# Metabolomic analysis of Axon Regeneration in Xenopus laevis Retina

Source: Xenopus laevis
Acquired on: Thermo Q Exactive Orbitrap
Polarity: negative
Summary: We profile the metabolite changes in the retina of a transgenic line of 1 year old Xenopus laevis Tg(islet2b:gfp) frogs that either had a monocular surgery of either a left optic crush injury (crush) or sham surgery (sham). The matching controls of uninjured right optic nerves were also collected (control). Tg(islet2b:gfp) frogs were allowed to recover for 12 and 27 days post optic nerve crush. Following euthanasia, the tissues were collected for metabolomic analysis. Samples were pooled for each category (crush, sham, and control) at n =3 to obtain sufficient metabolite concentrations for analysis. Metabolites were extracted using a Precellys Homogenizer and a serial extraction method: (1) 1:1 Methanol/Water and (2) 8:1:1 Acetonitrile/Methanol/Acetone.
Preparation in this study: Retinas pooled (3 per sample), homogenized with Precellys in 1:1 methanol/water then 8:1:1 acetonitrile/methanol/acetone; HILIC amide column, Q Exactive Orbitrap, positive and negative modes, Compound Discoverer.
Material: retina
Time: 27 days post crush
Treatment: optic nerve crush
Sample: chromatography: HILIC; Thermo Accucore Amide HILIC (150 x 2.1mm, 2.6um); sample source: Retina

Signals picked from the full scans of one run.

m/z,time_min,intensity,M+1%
128.9586,12.17,1.8e4,-
127.0002,12.17,1.2e4,-
136.8610,12.17,9.6e3,-
248.9606,12.17,8.7e3,-
194.9882,12.17,6.8e3,-
135.9700,12.17,5.2e3,-
262.9762,12.17,4.9e3,-
105.9592,12.17,4.5e3,-
190.9279,12.19,4.2e4,2
82.9706,12.19,3.3e4,-
204.9437,12.19,2.8e4,-
102.9556,12.19,2.2e4,-
174.9554,12.19,2.0e4,-
172.8672,12.19,2.0e4,-
119.0339,12.19,1.7e4,-
107.9927,12.19,1.2e4,-
184.8859,12.19,9.9e3,-
94.9893,12.19,9.5e3,-
194.9148,12.19,8.7e3,-
104.9527,12.19,8.4e3,-
258.9160,12.19,7.9e3,-
186.8830,12.19,7.8e3,-
188.9712,12.19,7.5e3,-
218.9595,12.19,7.2e3,-
182.8961,12.19,6.2e3,-
138.8592,12.19,5.6e3,-
146.9377,12.19,5.5e3,-
248.8871,12.19,5.3e3,-
191.8546,12.19,5.2e3,-
170.9435,12.19,5.1e3,-
94.9238,12.19,5.0e3,-
272.9319,12.19,5.0e3,-
228.9939,12.19,4.9e3,-
130.9556,12.19,4.6e3,-
126.8800,12.19,4.5e3,-
129.9748,12.19,4.3e3,-
189.9310,12.19,4.1e3,-
196.9119,12.19,3.6e3,-
242.9435,12.19,3.5e3,-
316.9481,12.19,3.5e3,-
203.9467,12.19,3.5e3,-
174.8642,12.19,3.4e3,-
140.9851,12.19,3.3e3,-
206.9441,12.19,3.3e3,-
137.0082,12.19,3.2e3,-
135.0749,12.19,3.2e3,-
162.9020,12.19,3.1e3,-
150.9407,12.19,3.0e3,-
185.8651,12.19,3.0e3,-
128.8770,12.19,2.9e3,-
236.0959,12.19,2.8e3,-
144.9909,12.19,2.7e3,-
88.0028,12.19,2.7e3,-
222.0802,12.19,2.5e3,-
179.9021,12.19,2.4e3,-
196.9465,12.19,2.3e3,-
188.9325,12.19,2.2e3,-
264.9346,12.19,2.2e3,-
202.9870,12.19,2.2e3,-
142.8957,12.19,2.1e3,-
134.8651,12.23,3.8e4,-
201.8016,12.23,2.0e4,-
255.8222,12.23,1.2e4,-
257.8193,12.23,1.2e4,-
193.8151,12.23,9.0e3,-
155.8733,12.23,8.9e3,-
92.9268,12.23,8.8e3,-
221.8522,12.23,8.5e3,-
148.0065,12.23,7.1e3,-
214.1346,12.23,6.2e3,-
200.1189,12.23,5.2e3,-
211.0648,12.23,4.1e3,-
173.0844,12.23,4.1e3,-
188.8969,12.23,3.6e3,-
223.8492,12.23,2.8e3,-
119.9459,12.23,2.8e3,-
270.0654,12.23,2.7e3,-
238.9315,12.23,2.6e3,-
232.1091,12.23,2.5e3,-
421.2270,12.23,2.5e3,-
250.1117,12.23,2.2e3,-
84.9499,12.31,4.8e4,-
218.0931,12.31,2.6e4,22
82.9706,12.31,2.4e4,-
92.0058,12.31,2.3e4,-
204.9437,12.31,2.1e4,-
170.8701,12.31,2.1e4,-
180.8990,12.31,1.1e4,-
107.9926,12.31,7.4e3,-
235.0835,12.33,4.8e4,-
136.8621,12.33,2.4e4,-
158.8459,12.33,2.1e4,-
155.8733,12.33,7.4e3,-
68.9944,12.33,2.8e3,-
201.8016,12.35,2.5e4,-
193.8150,12.35,1.5e4,-
257.8193,12.35,1.3e4,-
286.0812,12.35,1.3e4,16
381.1602,12.35,1.1e4,-
255.8222,12.35,9.8e3,-
136.8609,12.35,9.4e3,-
186.1030,12.35,8.9e3,-
200.1189,12.35,8.3e3,-
214.1346,12.35,8.1e3,-
148.0065,12.35,6.3e3,-
167.9310,12.35,5.3e3,-
188.8970,12.35,5.3e3,-
123.9010,12.35,5.1e3,-
173.0843,12.35,4.9e3,-
140.9118,12.35,4.0e3,-
190.8940,12.35,3.1e3,-
383.1575,12.35,2.9e3,-
284.0810,12.35,2.8e3,-
182.0219,12.35,2.8e3,-
206.0125,12.35,2.3e3,-
231.0709,12.35,2.3e3,-
142.9089,12.35,2.3e3,-
190.9279,12.38,2.8e4,-
82.9706,12.38,2.6e4,-
180.9724,12.38,1.9e4,-
174.9554,12.38,1.7e4,-
128.9585,12.38,1.5e4,-
107.9927,12.38,9.2e3,-
113.9878,12.38,5.4e3,-
244.9854,12.38,4.6e3,-
189.9310,12.38,4.2e3,-
138.8592,12.38,3.2e3,-
162.8345,12.38,2.8e3,-
330.9639,12.38,2.5e3,-
88.0028,12.38,2.5e3,-
236.0959,12.38,2.5e3,-
128.9319,12.38,2.4e3,-
189.8575,12.42,3.8e4,-
204.9437,12.42,2.1e4,-
166.8324,12.42,2.0e4,-
119.0339,12.42,1.4e4,-
163.8387,12.42,1.4e4,-
127.0002,12.42,9.2e3,-
188.9711,12.42,8.5e3,-
248.9605,12.42,8.1e3,-
194.9148,12.42,7.7e3,-
191.8545,12.42,7.3e3,-
186.8830,12.42,6.3e3,-
126.8799,12.42,5.6e3,-
218.9594,12.42,5.4e3,-
182.8960,12.42,5.4e3,-
146.9377,12.42,5.2e3,-
185.8651,12.42,4.6e3,-
104.9527,12.42,4.2e3,-
272.9318,12.42,4.0e3,-
164.9265,12.42,4.0e3,-
248.8870,12.42,3.9e3,-
136.9088,12.42,3.6e3,-
94.9238,12.42,3.6e3,-
165.8358,12.42,3.5e3,-
128.8770,12.42,3.0e3,-
196.9119,12.42,2.5e3,-
298.0966,12.42,2.4e3,-
174.8642,12.42,2.3e3,-
179.9020,12.42,2.2e3,-
222.0802,12.42,2.2e3,-
92.0058,12.45,2.5e4,-
316.9480,12.45,3.6e3,-
259.8164,12.45,3.6e3,-
187.8605,12.49,4.3e4,-
134.8647,12.49,4.1e4,-
134.8650,12.49,2.9e4,-
189.8575,12.49,2.8e4,-
136.8621,12.49,1.5e4,-
219.8550,12.49,7.4e3,-
82.9706,12.54,1.3e4,-
119.0339,12.54,1.2e4,-
93.0067,12.54,5.5e3,-
94.9893,12.54,4.9e3,-
96.9863,12.54,2.2e3,-
160.8417,12.56,4.3e4,-
132.8668,12.59,1.9e4,-
82.9528,12.66,4.4e4,-
92.0058,12.68,3.4e4,-
119.0339,12.68,2.6e4,-
102.9556,12.68,2.1e4,-
184.8857,12.68,1.6e4,-
93.0067,12.68,1.2e4,-
92.9268,12.68,1.1e4,-
94.9893,12.68,9.4e3,-
286.0809,12.68,9.3e3,-
262.9763,12.68,8.0e3,-
104.9527,12.68,7.7e3,-
94.9238,12.68,6.2e3,-
305.9634,12.68,3.6e3,-
88.0027,12.68,2.5e3,-
190.9279,12.70,4.7e4,-
255.8222,12.70,3.9e4,-
204.9437,12.70,3.7e4,-
257.8193,12.70,3.5e4,-
172.8671,12.70,3.2e4,-
193.8150,12.70,3.2e4,-
205.8392,12.70,3.1e4,-
219.8550,12.70,3.1e4,-
180.8990,12.70,2.9e4,-
207.8363,12.70,2.9e4,-
221.8521,12.70,2.6e4,-
136.8609,12.70,2.3e4,-
127.0002,12.70,2.2e4,-
174.9554,12.70,2.1e4,-
194.9148,12.70,1.8e4,-
248.9605,12.70,1.4e4,-
155.8733,12.70,1.3e4,-
200.1188,12.70,1.2e4,-
188.9712,12.70,1.1e4,-
182.8961,12.70,1.0e4,-
381.1604,12.70,1.0e4,-
191.8545,12.70,9.9e3,-
146.9377,12.70,9.9e3,-
126.8800,12.70,9.8e3,-
223.8492,12.70,9.5e3,-
186.1030,12.70,9.4e3,-
209.8334,12.70,8.8e3,-
214.1346,12.70,8.4e3,-
138.8592,12.70,8.4e3,-
194.9882,12.70,8.2e3,-
203.9468,12.70,7.2e3,-
148.0065,12.70,7.1e3,-
170.9435,12.70,7.1e3,-
258.9160,12.70,6.7e3,-
129.9747,12.70,6.6e3,-
119.9459,12.70,6.0e3,-
123.9010,12.70,5.8e3,-
248.8870,12.70,5.8e3,-
140.9118,12.70,5.8e3,-
203.7986,12.70,5.5e3,-
439.6844,12.70,5.2e3,-
228.9939,12.70,5.1e3,-
238.9316,12.70,4.9e3,-
196.9465,12.70,4.9e3,-
177.8441,12.70,4.9e3,-
236.0959,12.70,4.8e3,-
272.9318,12.70,4.8e3,-
179.9021,12.70,4.6e3,-
262.9029,12.70,4.6e3,-
105.9593,12.70,4.4e3,-
173.0843,12.70,4.0e3,-
169.8732,12.70,3.9e3,-
298.0966,12.70,3.8e3,-
182.9880,12.70,3.5e3,-
157.8704,12.70,3.3e3,-
222.0801,12.70,3.1e3,-
242.9435,12.70,3.1e3,-
150.9407,12.70,3.0e3,-
344.9793,12.70,3.0e3,-
256.9593,12.70,2.2e3,-
270.0654,12.70,2.2e3,-
193.8151,12.85,4.8e4,-
189.8575,12.85,4.6e4,-
207.8364,12.85,4.5e4,-
205.8393,12.85,4.2e4,-
257.8193,12.85,4.0e4,-
255.8223,12.85,3.9e4,-
166.8325,12.85,3.5e4,-
161.8417,12.85,3.4e4,-
127.0003,12.85,2.9e4,-
170.8702,12.85,2.9e4,-
180.9725,12.85,2.7e4,-
163.8388,12.85,2.6e4,-
204.9438,12.85,2.5e4,-
128.9586,12.85,2.0e4,-
136.8610,12.85,1.9e4,-
119.0339,12.85,1.7e4,-
172.8672,12.85,1.7e4,-
248.9606,12.85,1.6e4,-
381.1604,12.85,1.6e4,19
223.8493,12.85,1.6e4,-
259.8164,12.85,1.5e4,-
194.9149,12.85,1.5e4,-
184.8860,12.85,1.4e4,-
286.0812,12.85,1.3e4,-
92.9268,12.85,1.2e4,-
214.1346,12.85,1.2e4,-
155.8733,12.85,1.1e4,-
209.8334,12.85,1.1e4,-
439.6846,12.85,1.0e4,-
441.6817,12.85,1.0e4,-
186.1031,12.85,9.9e3,-
159.8444,12.85,9.4e3,-
200.1189,12.85,9.2e3,-
123.9010,12.85,8.9e3,-
138.8592,12.85,8.9e3,-
194.9882,12.85,8.8e3,-
135.9700,12.85,8.7e3,-
218.9595,12.85,8.4e3,-
129.9748,12.85,7.8e3,-
174.9554,12.85,7.8e3,-
191.8546,12.85,7.6e3,-
177.8442,12.85,7.5e3,-
203.7987,12.85,6.9e3,-
173.0844,12.85,6.6e3,-
236.0869,12.85,6.6e3,-
443.6786,12.85,6.6e3,-
262.9763,12.85,6.5e3,-
94.9893,12.85,6.0e3,-
316.9482,12.85,5.8e3,-
196.9466,12.85,5.7e3,-
140.9118,12.85,5.6e3,-
236.0960,12.85,5.5e3,-
125.8993,12.85,5.5e3,-
119.9459,12.85,5.5e3,-
228.9939,12.85,5.0e3,-
182.0220,12.85,4.8e3,-
437.6878,12.85,4.7e3,-
116.0028,12.85,4.6e3,-
142.9089,12.85,4.5e3,-
118.9297,12.85,4.2e3,-
250.1117,12.85,4.1e3,-
162.9021,12.85,4.0e3,-
222.0802,12.85,3.8e3,-
298.0967,12.85,3.6e3,-
330.9640,12.85,3.4e3,-
185.8651,12.85,3.4e3,-
87.7124,12.85,3.2e3,-
182.9880,12.85,3.2e3,-
168.9119,12.85,3.2e3,-
117.9999,12.85,3.0e3,-
190.8940,12.85,2.9e3,-
421.2272,12.85,2.8e3,-
258.9161,12.85,2.8e3,-
121.9430,12.85,2.7e3,-
167.9310,12.85,2.6e3,-
258.8193,12.85,2.6e3,-
87.7120,12.85,2.6e3,-
209.0614,12.85,2.5e3,-
467.7157,12.85,2.3e3,-
469.7129,12.85,2.3e3,-
148.0065,12.87,7.2e3,-
107.9927,12.87,6.3e3,-
188.8970,12.87,5.2e3,-
180.9725,12.91,2.3e4,-
789.3978,12.91,2.4e3,-
105.0182,12.99,4.6e4,-
80.9736,12.99,4.0e4,-
132.8668,12.99,4.0e4,-
134.8639,12.99,2.3e4,-
82.9706,12.99,1.5e4,-
134.8650,12.99,1.4e4,-
219.8550,12.99,1.3e4,-
92.0058,12.99,1.2e4,-
158.8459,12.99,1.0e4,-
187.8604,12.99,8.5e3,-
189.8575,12.99,7.7e3,-
128.9585,12.99,6.7e3,-
166.8324,12.99,5.8e3,-
82.9706,13.06,7.6e3,-
180.9724,13.12,2.0e4,-
186.1031,13.12,7.2e3,-
189.8575,13.13,1.9e4,-
172.8672,13.13,1.1e4,-
155.8733,13.13,9.6e3,-
164.8375,13.13,4.6e3,-
203.9466,13.13,3.7e3,-
179.8411,13.13,3.4e3,-
162.8338,13.13,2.5e3,-
439.6845,13.17,3.4e4,-
259.8164,13.17,3.0e4,-
441.6815,13.17,3.0e4,-
258.0467,13.17,2.9e4,-
166.8324,13.17,2.8e4,-
223.8492,13.17,2.1e4,-
443.6786,13.17,2.0e4,-
248.9606,13.17,1.9e4,-
136.8609,13.17,1.8e4,-
437.6876,13.17,1.2e4,-
381.1604,13.17,1.1e4,21
469.7128,13.17,9.5e3,-
148.0065,13.17,9.2e3,-
140.9118,13.17,9.1e3,-
214.1346,13.17,9.1e3,-
135.9700,13.17,8.0e3,-
445.6756,13.17,7.5e3,-
219.0966,13.17,6.2e3,-
173.0844,13.17,5.2e3,-
188.8969,13.17,4.8e3,-
167.9310,13.17,4.5e3,-
411.6531,13.17,3.8e3,-
218.8170,13.17,3.3e3,-
232.1091,13.17,3.0e3,-
84.9499,13.24,4.1e4,-
127.0003,13.24,3.9e4,-
82.9706,13.24,3.5e4,-
259.8165,13.24,3.5e4,-
439.6846,13.24,3.1e4,-
128.9586,13.24,2.8e4,-
190.9279,13.24,2.6e4,-
223.8492,13.24,2.6e4,-
119.0339,13.24,2.6e4,-
441.6815,13.24,2.6e4,-
136.8610,13.24,2.4e4,-
209.8334,13.24,2.3e4,-
248.9606,13.24,2.3e4,-
180.8990,13.24,2.1e4,-
159.8444,13.24,1.9e4,-
123.9010,13.24,1.8e4,-
